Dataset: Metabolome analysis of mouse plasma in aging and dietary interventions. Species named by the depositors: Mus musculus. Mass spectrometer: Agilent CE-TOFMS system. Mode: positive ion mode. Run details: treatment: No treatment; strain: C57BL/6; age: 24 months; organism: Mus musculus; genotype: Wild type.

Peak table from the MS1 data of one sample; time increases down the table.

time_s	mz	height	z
1195	66.775	3.9e3	-
1196	385.290	2.7e3	-
1196	66.681	4.1e3	-
1197	66.258	7.5e3	-
1198	135.024	3.7e3	-
1199	162.995	4.1e3	-
1200	107.068	3.5e3	-
1201	66.230	8.1e3	-
1202	311.254	4.8e3	-
1202	67.223	3.0e3	-
1203	66.521	4.8e3	-
1204	66.860	3.6e3	-
1204	158.089	3.5e3	-
1204	51.106	2.3e3	-
1204	64.932	2.3e3	-
1205	97.202	2.9e3	-
1206	64.018	2.9e3	-
1208	93.051	4.4e3	-
1208	297.245	2.6e3	-
1209	67.026	3.3e3	-
1209	385.290	2.3e3	1
1209	201.111	2.3e3	-
1210	68.018	4.2e3	-
1210	107.069	3.7e3	-
1210	83.149	2.6e3	-
1211	101.010	2.6e3	-
1214	68.998	5.8e3	-
1214	183.215	2.3e3	-
1214	276.120	6.6e3	1
1214	84.962	3.3e3	-
1216	55.037	1.0e4	-
1216	297.238	2.6e3	-
1218	66.160	1.3e4	-
1218	97.171	3.6e3	-
1219	311.260	4.4e3	-
1220	66.530	5.1e3	-
1220	67.446	2.3e3	-
1221	385.290	2.5e3	-
1222	67.167	3.5e3	-
1224	116.986	4.6e3	-
